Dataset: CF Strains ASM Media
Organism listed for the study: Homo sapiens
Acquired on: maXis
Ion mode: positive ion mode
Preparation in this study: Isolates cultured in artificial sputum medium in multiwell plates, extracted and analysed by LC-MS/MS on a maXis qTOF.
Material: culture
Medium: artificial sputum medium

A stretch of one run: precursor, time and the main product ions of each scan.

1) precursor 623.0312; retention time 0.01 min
mz,intensity
110.9834,11
125.9967,10
167.9450,12
167.9984,11
228.9135,14
245.9410,10
274.9244,9
287.9466,12
289.9311,12
289.9774,12
291.9364,27
329.9540,15
331.9547,18
334.3279,13
351.9556,20
393.9716,20
405.0544,11
410.1391,11
413.9731,18
414.9668,13
415.9821,15
416.9710,14
424.8335,12
455.9877,33
457.9889,11
475.0066,12
475.9957,38
477.9921,38
478.9875,9
540.0065,100
541.0079,21
558.0205,30
559.0407,10
560.0102,10
620.7542,12
623.0334,68

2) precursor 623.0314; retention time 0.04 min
mz,intensity
206.9767,12
267.9462,14
269.9347,15
274.9417,12
287.9477,11
289.9489,15
290.9276,25
291.9430,13
311.9514,14
331.9492,22
332.9543,14
335.9983,17
351.9586,21
352.9439,14
353.9546,13
365.0927,24
393.9713,27
395.9903,17
413.9734,25
415.9762,28
434.9577,12
455.9887,24
457.9806,11
475.9945,25
477.9873,30
515.7685,14
540.0092,90
540.1083,10
541.0129,20
541.9977,16
558.0135,55
623.0343,100

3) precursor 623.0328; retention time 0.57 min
mz,intensity
103.0028,14
125.9873,11
179.0687,14
243.9364,13
248.9794,15
257.0548,13
267.9293,11
289.9433,13
309.9449,9
331.9564,24
333.9467,13
351.9680,10
361.3765,14
370.9622,10
372.3569,15
373.9755,18
393.9752,26
395.9760,19
412.0021,9
413.9813,27
415.9736,15
416.9789,10
456.9980,14
457.9749,23
477.9908,64
540.0042,100
541.0178,26
558.0168,35
558.0884,9
602.0325,17
623.0322,77

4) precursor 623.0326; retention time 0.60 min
mz,intensity
268.9936,10
274.9265,12
289.9370,17
289.9979,16
329.9601,11
331.9516,20
331.9823,13
342.0854,17
373.9658,10
393.9630,12
413.9738,15
416.9771,11
468.9867,15
476.0002,17
477.9875,92
478.9836,17
494.9857,15
495.9941,12
538.0051,14
540.0064,76
541.0105,20
558.0092,45
621.2908,11
623.0319,100

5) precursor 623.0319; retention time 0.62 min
mz,intensity
125.9906,7
133.9531,9
191.9569,11
269.9446,11
274.9316,8
289.9436,9
331.9533,10
333.9463,6
349.9745,9
371.9778,13
373.9619,6
393.9730,6
394.9815,7
411.9833,8
413.9784,11
414.9666,6
415.9783,12
455.9849,13
457.9865,13
475.9913,13
477.9867,49
478.0485,15
478.9897,8
479.9770,8
494.0090,6
498.9916,10
540.0056,68
558.0141,33
559.0261,8
559.9967,11
623.0290,100

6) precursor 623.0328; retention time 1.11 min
mz,intensity
191.9652,10
224.9775,10
245.9418,10
247.9390,10
269.9388,10
270.0110,10
274.9779,9
275.9380,9
289.9403,13
291.9365,15
309.0058,9
311.9445,17
311.9937,10
354.9483,12
372.9508,9
378.3297,9
392.9088,11
393.9699,14
413.9753,13
415.9720,10
416.9604,10
455.9891,24
457.9867,13
475.9925,32
476.9986,10
477.9864,42
478.9697,12
478.9809,10
539.7835,10
540.0049,92
540.0865,11
542.0146,16
558.0139,27
559.0212,16
560.0063,10
623.0291,100

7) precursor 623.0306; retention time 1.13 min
mz,intensity
103.0037,13
105.9843,17
125.9896,15
209.9503,13
230.9347,14
243.1388,13
248.9163,13
262.9359,14
292.8004,14
331.9516,16
352.0129,15
352.9364,13
353.9461,22
369.9644,13
371.9613,14
391.9752,13
393.9702,24
395.9576,16
411.9928,13
413.9771,26
415.9840,52
434.9680,15
449.0684,13
455.9846,25
457.9845,22
475.5134,16
475.9901,51
477.9915,45
478.9902,14
521.5630,14
540.0056,97
541.0126,31
558.0153,39
569.2044,15
588.7040,14
623.0312,100

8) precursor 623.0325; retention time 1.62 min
mz,intensity
188.0113,13
266.9350,10
267.9347,10
274.6942,10
290.0077,10
308.7365,11
310.9934,11
313.6634,11
329.9581,10
331.9494,22
332.9588,11
333.0096,11
353.9566,14
373.9690,16
390.0294,12
393.9719,23
396.9606,16
415.9722,23
416.9668,11
422.7544,11
455.9842,18
457.9868,15
462.7092,11
471.9309,10
473.9887,10
475.9972,24
477.9901,31
478.9935,10
494.0007,13
539.5797,12
540.0070,100
540.0832,10
541.0127,11
556.7200,10
558.0234,19
623.0358,85

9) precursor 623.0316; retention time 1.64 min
mz,intensity
123.9946,11
127.9907,8
188.9773,9
190.9774,9
214.0135,11
247.9292,17
248.9161,9
264.9301,10
271.2849,9
280.8096,10
289.9431,15
290.9244,16
329.1320,9
332.9405,9
351.0064,12
352.9423,9
370.7275,9
370.9514,11
393.9645,20
393.9984,13
412.9412,9
413.9741,25
415.9687,22
416.0128,9
427.9690,10
455.9948,18
475.9979,19
477.9900,36
496.0114,9
498.9820,10
540.0040,100
541.0287,23
558.0120,38
604.5857,10
620.2647,9
623.0304,74

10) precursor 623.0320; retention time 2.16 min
mz,intensity
77.9897,10
212.9217,10
245.9271,9
288.9356,10
289.9475,9
291.9309,10
292.9153,10
307.9302,11
309.9582,10
333.9425,9
351.9654,20
352.0203,9
352.9534,12
354.0035,11
373.9651,9
391.9776,11
393.9705,28
395.9680,10
408.8395,12
413.9854,14
415.9756,20
416.9529,9
423.4045,10
438.9570,9
455.9841,13
456.9883,11
457.9908,12
475.9937,13
477.9896,37
494.0067,11
540.0055,75
541.0034,13
558.0170,36
609.8763,9
620.9866,9
623.0317,100

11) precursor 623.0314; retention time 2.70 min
mz,intensity
206.0913,16
206.9740,17
207.9532,13
213.1247,12
230.0052,12
243.9671,12
279.0902,12
287.9531,17
291.9540,16
329.9543,14
331.9567,14
352.0166,17
356.9531,12
376.1051,12
391.2395,15
393.9705,26
394.9780,12
395.9690,25
416.1428,12
416.9829,13
417.0395,14
418.4127,12
434.4084,13
452.1191,13
459.1201,15
475.9917,28
477.9893,26
478.8220,13
539.0073,12
540.0081,77
540.0647,13
541.0007,12
545.7896,14
551.1525,12
558.0214,27
623.0305,100

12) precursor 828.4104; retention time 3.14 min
mz,intensity
189.0867,9
213.0857,10
213.1218,9
217.1248,10
242.1468,16
258.1110,13
259.0901,9
276.1243,13
283.1061,10
286.1882,10
312.1529,13
341.1460,13
341.2728,10
342.2264,10
346.1188,9
359.1082,9
385.6799,9
390.6695,9
422.2108,10
470.1925,9
471.1754,14
488.1984,100
489.2024,30
514.0359,9
582.2873,15
587.2741,34
588.2763,24
608.2572,9
653.2515,9
675.2086,10
715.3000,10
731.2322,10
793.3862,10
817.4178,9
826.4907,9
828.4180,22

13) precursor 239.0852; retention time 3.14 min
mz,intensity
48.9050,12
95.9690,10
105.0035,14
105.9078,9
120.0858,9
121.0637,14
128.0537,13
131.0538,10
140.0504,8
143.0758,22
152.0504,18
153.0447,11
163.0242,9
165.0381,5
165.0636,10
166.0611,11
167.0641,13
168.0685,23
177.1608,11
179.0591,33
180.0667,100
183.0591,9
183.0879,11
187.1265,9
191.1286,5
193.0733,32
194.0834,42
195.0892,60
195.1259,11
196.0600,6
196.0965,9
197.0790,20
226.0728,11
226.0967,11

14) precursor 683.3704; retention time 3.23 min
mz,intensity
84.0416,13
105.0666,16
155.0767,16
172.9658,14
187.1101,14
205.0765,19
208.1080,16
216.0978,55
217.1043,23
226.1553,13
242.1181,16
244.1301,12
254.1483,100
255.1501,12
286.0504,12
315.1631,24
315.2001,13
320.1638,12
350.1318,13
360.8167,12
369.2118,68
370.2162,23
421.1985,12
446.8468,12
451.2402,17
469.2415,13
475.7515,14
507.2620,15
532.2169,12
563.9473,12
568.3124,25
569.3187,12
578.3128,14
622.0668,16
653.7342,15
683.3773,12

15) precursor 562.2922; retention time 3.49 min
mz,intensity
116.0727,11
117.0600,9
120.0848,9
130.0524,11
130.0849,17
141.0699,13
147.1419,9
150.9813,11
157.0996,8
185.0963,11
203.0957,12
205.0797,11
215.1058,9
215.1583,11
226.1179,8
226.1538,11
229.1560,100
230.1563,15
270.1374,9
274.1743,11
284.1611,8
298.1414,9
299.1342,10
303.1563,9
316.1320,9
327.1701,9
330.1447,16
331.1082,9
339.1211,8
339.1723,8
376.0096,9
387.1732,8
413.2611,11
418.2384,10
466.2098,10
509.2794,9

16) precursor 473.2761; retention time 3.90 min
mz,intensity
91.0542,13
102.0626,16
104.0462,15
108.0543,15
112.1254,17
113.0683,18
115.0042,15
120.0800,26
121.1118,14
129.1063,15
136.9000,12
162.0384,16
168.1373,13
192.0862,13
199.0523,15
207.1169,14
209.0985,13
217.1349,36
219.0858,13
229.1531,100
245.2012,17
246.1140,13
247.1442,13
260.1486,14
262.0115,12
262.1660,14
263.1292,12
271.1835,16
281.2862,14
284.2310,15
316.0901,15
355.6584,15
363.2487,14
376.9115,14
387.2508,14
434.1888,16

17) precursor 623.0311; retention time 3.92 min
mz,intensity
74.0539,12
86.0987,9
114.0681,11
164.9614,9
185.1060,9
186.9633,9
198.0859,9
210.7776,10
212.1477,9
213.0856,10
217.0954,9
219.1181,9
234.1750,10
242.1477,10
291.9335,10
329.1933,9
344.1466,9
351.9540,9
372.1833,9
383.2242,13
393.9680,19
394.9795,12
415.9632,12
455.9800,12
459.7333,10
475.9894,14
476.9922,9
477.9872,16
500.9510,10
540.0016,74
541.0096,13
558.0317,11
566.1254,13
590.1465,9
621.2883,11
623.0312,100

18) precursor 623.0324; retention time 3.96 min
mz,intensity
86.0932,15
136.0709,16
169.1001,14
171.0756,15
172.9423,13
183.1451,14
187.1113,16
187.1572,14
206.9710,13
218.1306,14
221.0438,14
229.0413,13
230.9889,13
246.9817,13
284.1304,18
290.0075,13
291.9369,13
320.1602,14
328.1843,15
331.9516,35
365.2213,16
373.9649,13
395.9651,14
413.9769,25
415.9698,18
421.2106,15
455.9928,15
457.9897,18
461.0855,14
475.9837,28
477.9892,15
540.0046,100
541.0018,13
541.0442,13
558.0114,37
623.0334,66

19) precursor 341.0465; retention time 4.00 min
mz,intensity
62.9509,9
91.0561,11
94.0633,10
105.0659,10
115.0544,9
121.0353,9
121.0648,12
123.0028,12
132.0456,9
133.0669,23
141.0689,11
143.0474,10
146.0323,11
149.0222,14
158.9010,10
161.0576,12
161.9417,8
163.0418,21
164.9922,10
166.9795,9
167.0360,10
171.0419,14
173.0496,11
174.0284,11
177.0577,10
178.0581,9
188.0724,11
189.0539,100
195.1315,11
198.9823,11
206.0771,14
207.0665,9
224.0807,10
247.0069,11
256.1246,10
288.0443,11

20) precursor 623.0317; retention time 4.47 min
mz,intensity
88.1042,12
103.0571,10
149.0164,9
159.0212,11
168.1039,12
228.9812,11
250.0025,9
269.9410,17
270.9773,9
292.9296,10
297.1498,9
298.1993,9
322.8477,11
353.9565,14
366.0760,10
381.1414,9
391.9749,10
393.9705,36
395.9663,16
413.9776,11
414.0165,10
455.9894,12
457.9749,10
475.9897,35
477.9975,25
478.0566,9
478.9782,11
495.1840,11
540.0085,72
541.0083,25
549.2640,10
556.6729,10
558.0269,14
589.2441,9
621.1003,11
623.0268,100

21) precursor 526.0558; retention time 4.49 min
mz,intensity
116.0684,16
144.8553,14
158.0802,15
175.0007,20
191.0848,14
236.0967,31
263.0757,24
276.9790,15
297.0953,19
303.0716,29
304.0834,27
306.1748,14
316.0492,65
317.0526,15
320.0824,15
331.0724,100
331.1534,16
332.0798,52
333.0814,30
337.0667,15
344.0439,17
349.0789,15
359.0691,42
360.8964,15
373.0840,29
376.0674,64
377.0667,28
396.9221,17
416.0510,17
441.0380,13
451.0179,16
467.0367,40
468.0423,23
487.8819,13
511.0316,28
514.1176,14

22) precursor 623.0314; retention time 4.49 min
mz,intensity
89.9932,16
116.0727,16
129.1268,14
183.9964,14
185.9456,15
201.1192,15
205.0938,14
207.9591,15
210.9251,16
212.1249,16
233.1088,14
272.9281,17
286.9625,16
289.9503,17
351.9583,22
358.9843,15
374.9617,17
393.9705,33
411.9949,24
413.9803,27
414.0493,16
415.9734,32
455.5368,16
455.9895,43
475.9907,24
477.9919,45
478.9878,22
494.0064,16
528.0204,16
539.8987,15
540.0087,78
541.0201,27
542.0095,20
558.0121,40
609.9406,15
623.0314,100

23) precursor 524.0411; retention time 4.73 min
mz,intensity
112.0623,10
122.0961,11
147.0887,10
205.0754,10
216.8700,11
226.0638,11
233.0730,29
234.1751,12
241.0355,11
245.0704,21
248.0544,12
261.0653,12
271.0656,10
273.0678,25
274.0718,16
279.1565,11
293.0452,14
293.0889,22
301.1345,12
304.0668,10
319.0750,22
320.0771,11
329.0553,11
330.9992,10
333.0493,17
335.0294,11
361.0792,30
362.0810,16
388.0845,11
389.0761,100
390.0782,29
390.1667,16
391.0843,19
407.0882,11
412.0733,12
476.2025,10

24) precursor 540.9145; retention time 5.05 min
mz,intensity
88.8934,12
92.0471,11
109.0277,11
130.0047,11
153.0033,54
153.0448,11
169.0693,12
181.0610,12
182.0762,17
200.9569,31
202.9523,21
210.0678,22
228.0319,13
274.0277,17
286.1111,13
290.9938,12
300.1146,12
303.1977,14
335.0578,11
352.9491,65
353.9497,19
354.9452,65
362.9952,12
379.0316,88
379.0978,11
380.0370,25
381.0340,100
381.1447,13
382.0359,18
394.9681,12
430.4734,12
431.2533,12
444.9243,24
446.9263,14
538.9172,15
540.9150,29

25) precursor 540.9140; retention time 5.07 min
mz,intensity
143.0948,6
153.0019,22
154.0043,5
181.0635,5
182.0695,12
197.8873,5
200.9557,19
200.9837,9
202.9531,32
203.9565,10
209.0563,7
210.0676,59
222.1565,6
226.0629,6
272.8522,6
274.0285,17
275.0303,5
285.0895,6
352.9487,96
353.9533,26
354.9466,93
355.9509,19
358.9576,6
377.6606,6
379.0331,95
379.0955,7
380.0351,27
381.0319,100
382.0335,26
383.0411,8
442.9417,8
444.9290,9
446.9255,8
461.9497,7
538.9177,23
540.9154,39

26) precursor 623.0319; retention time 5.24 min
mz,intensity
166.0100,17
187.0206,20
208.9722,27
225.9863,17
227.9838,19
233.1240,17
246.0051,22
250.1724,20
259.0086,17
305.0488,18
331.9658,25
332.0238,20
333.9354,17
348.8835,22
354.9319,17
375.2157,17
390.1474,18
393.9723,35
395.9721,20
413.9780,21
434.3092,20
455.9873,28
460.0792,19
475.9894,34
476.9956,25
477.9918,43
497.2744,19
539.9033,18
540.0049,100
541.0070,18
558.0127,37
603.0037,17
605.3099,17
619.4869,17
621.4724,18
623.0309,98

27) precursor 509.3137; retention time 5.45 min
mz,intensity
69.0143,11
133.0619,14
162.0488,13
164.9259,9
196.0074,17
233.1241,12
234.1541,14
240.0524,7
240.2341,11
244.1650,32
244.2064,11
264.9254,8
265.1326,9
265.1779,11
266.0364,14
266.1519,100
267.1574,26
268.1685,12
269.1761,14
284.1639,12
285.1706,11
288.9663,12
292.9946,8
293.1852,7
294.0129,9
307.9549,11
317.0490,16
345.2212,11
346.8712,12
355.2654,12
375.2351,13
393.1058,11
415.2759,11
417.2592,9
464.2246,13
478.7268,8

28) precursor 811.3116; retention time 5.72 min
mz,intensity
123.0449,8
184.0694,7
185.0768,5
201.1251,7
209.0386,8
212.8783,6
213.2267,6
238.0088,5
244.9497,5
247.1442,7
270.1833,9
286.1384,6
294.8522,6
346.9189,8
409.1640,15
409.2383,10
410.1780,5
420.9547,5
421.1096,5
421.9667,7
425.1374,100
425.2006,6
426.1409,33
426.7537,5
427.1353,26
512.9424,5
543.1375,6
614.2987,7
626.8120,5
648.8858,6
657.1352,6
673.0321,6
697.0316,7
719.0507,7
719.3386,8
767.4169,6

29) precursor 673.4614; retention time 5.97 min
mz,intensity
85.0489,7
125.0907,10
146.0205,9
159.0992,7
232.1056,7
284.1847,10
286.2157,8
314.0865,7
317.1873,7
317.2268,8
318.2077,8
328.2138,9
333.9903,8
335.9986,8
336.0314,8
337.2353,7
337.2642,7
338.2379,10
340.1580,8
341.2054,100
342.2079,25
343.1917,8
344.2987,11
344.3513,8
345.2288,9
357.2101,8
359.2161,96
360.2206,35
361.2253,12
373.2319,11
379.2064,8
409.1538,7
440.2623,10
543.2949,8
599.4123,8
653.1360,7

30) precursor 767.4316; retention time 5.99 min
mz,intensity
89.0603,14
111.0462,12
166.9796,10
169.0176,14
171.1200,10
188.0305,11
283.1465,9
311.2776,12
335.2153,12
336.7456,13
337.2333,15
341.2106,11
381.2592,17
411.9526,11
412.5055,17
413.1599,11
417.9414,10
422.2398,9
433.1584,12
453.1216,12
453.1880,100
453.2682,19
454.1935,58
455.1933,22
456.2625,9
484.3318,12
496.3396,11
501.4589,11
521.2318,10
540.8737,14
594.3463,10
604.9481,11
607.0572,10
628.5442,10
679.0007,10
764.0384,12

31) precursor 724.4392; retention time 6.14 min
mz,intensity
149.0164,5
151.0031,6
215.0822,5
251.1290,7
268.1379,5
296.3040,6
298.2027,7
309.2430,5
311.3054,6
312.2079,4
313.3218,7
326.1995,5
358.1107,6
386.8480,5
405.8224,5
409.2414,4
437.1920,100
437.2483,10
438.1928,35
439.1938,5
439.2048,9
439.2170,7
439.2526,7
453.1551,6
473.1945,6
485.0097,4
490.2816,5
495.1751,5
547.3229,6
592.2686,7
595.0807,5
620.3277,5
621.9725,5
663.3242,6
663.4266,5
673.0615,5

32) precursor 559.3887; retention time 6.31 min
mz,intensity
81.0742,4
90.8645,3
115.9548,3
123.1196,3
125.0971,3
130.0635,3
130.8536,3
135.1727,5
137.8319,3
142.9902,3
167.0359,4
184.1148,4
207.0197,3
222.0111,4
224.8132,3
234.8843,4
245.0019,3
245.8085,4
247.1754,3
267.1102,4
270.1860,21
271.1888,16
271.9968,3
272.2001,100
273.2041,17
274.2022,3
275.2097,3
286.1142,3
288.1954,68
289.1986,28
290.2035,4
301.0586,3
311.7053,4
318.0487,3
424.2718,4
493.1599,3

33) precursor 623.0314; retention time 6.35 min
mz,intensity
99.0448,17
105.9896,20
109.1003,17
130.0862,18
139.0693,18
188.1530,17
232.9174,16
247.9355,15
248.2048,22
277.1409,14
337.0628,14
337.2380,17
339.1096,15
343.1408,19
350.9693,18
357.3137,19
363.1729,18
373.9651,19
393.9649,23
399.1347,19
411.9763,20
416.9420,20
455.9964,25
457.9825,16
458.0063,22
475.9948,35
477.9892,32
508.9737,16
540.0024,100
540.0830,24
540.9995,34
558.0146,61
568.1139,15
591.6834,15
601.0572,14
623.0342,96

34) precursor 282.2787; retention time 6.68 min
mz,intensity
93.0530,7
95.0482,9
98.9736,12
109.1045,8
119.0882,9
120.0772,9
123.9416,6
133.0598,8
159.0653,39
168.0808,10
169.0785,11
172.0756,30
173.0863,17
174.0658,7
175.0585,10
182.0923,6
184.0760,100
185.0831,48
186.0855,8
187.0478,4
198.0930,26
199.1002,7
205.9405,6
252.2708,9
282.2809,8

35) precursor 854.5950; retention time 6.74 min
mz,intensity
86.0951,30
127.0167,36
129.1065,23
170.9744,22
184.0756,28
232.8328,33
263.1779,21
296.2941,21
316.1823,22
371.1569,24
399.3576,21
403.1882,30
420.1756,18
495.0385,21
500.2712,21
525.2697,27
539.9266,20
553.1428,23
566.0837,20
567.1436,23
573.1241,22
581.3625,23
601.5209,22
604.1809,18
608.9935,25
666.3799,19
719.9670,23
776.9279,19
796.6042,20
802.4724,25
807.6218,21
832.8242,28
836.0627,18
848.3850,20
852.6169,23
854.5917,100

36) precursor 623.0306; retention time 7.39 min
mz,intensity
151.0764,25
239.0829,19
246.0798,22
264.2688,25
270.9447,18
270.9741,20
274.9315,32
279.2264,19
291.9406,18
293.1917,20
319.2221,20
326.2439,36
329.2116,19
331.9557,30
353.9549,21
355.1864,20
367.2530,21
393.9711,31
395.9680,23
455.9914,43
465.2382,20
467.5236,20
475.9874,31
477.0013,18
477.9886,40
478.0438,21
478.9880,19
498.9823,20
526.2879,32
540.0047,100
542.0020,18
558.0167,53
561.3212,19
562.0043,19
621.4245,25
623.0312,75

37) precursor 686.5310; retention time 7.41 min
mz,intensity
184.0718,6
205.0823,7
211.0549,5
215.1260,8
229.0866,7
247.1444,6
257.8454,7
260.1295,6
265.1744,7
277.2138,5
308.1430,7
312.2638,5
318.7499,7
318.8245,10
319.2242,56
320.2256,15
333.1584,8
370.1712,5
371.1988,5
389.2526,6
389.4801,6
390.2984,100
390.3709,5
391.2980,14
393.2470,5
393.7482,6
394.2729,7
395.1695,5
395.2836,11
396.7002,5
442.9560,7
524.1265,6
547.4662,5
653.4195,7
670.0329,6
684.4332,14

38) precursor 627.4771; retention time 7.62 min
mz,intensity
71.8755,6
159.0764,6
202.1070,7
225.0160,6
225.1264,8
241.1344,8
257.9539,4
301.1485,5
321.2474,7
323.2159,6
323.2600,6
324.2610,6
325.1271,6
325.2340,100
326.2405,17
327.2561,7
335.1533,7
340.9315,5
347.2516,8
386.2776,9
401.1867,6
427.3403,5
440.9417,5
443.0690,6
457.9921,5
507.2846,6
510.3042,7
520.2563,5
524.4223,7
529.2176,6
559.0112,5
573.4331,10
590.3209,5
623.0391,6
624.0288,9
625.4380,5

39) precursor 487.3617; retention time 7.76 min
mz,intensity
95.0638,13
140.9017,13
142.0816,11
164.9311,12
201.0123,6
223.0467,15
225.1476,5
227.0366,15
230.0899,6
254.8254,13
257.1599,6
296.7256,13
297.2840,12
301.0833,12
301.1351,8
304.0708,9
311.2744,8
321.2537,8
419.1700,9
484.3653,8
485.2996,5
487.3613,100

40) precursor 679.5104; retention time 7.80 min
mz,intensity
120.8957,4
143.0356,5
144.0645,4
170.9380,4
176.9785,4
184.0762,10
256.8155,5
262.2499,5
265.1713,4
286.0977,5
321.2285,3
322.2445,4
324.9911,4
331.0538,4
335.2153,4
343.2148,4
350.3051,4
351.1819,4
351.2505,100
351.9423,5
352.2537,35
353.2618,7
355.8651,4
379.3278,5
412.8125,4
421.1458,4
469.0553,4
474.1405,4
486.4121,4
516.0168,4
537.4075,5
542.4190,4
567.0489,4
607.3691,4
663.4495,4
677.4274,4
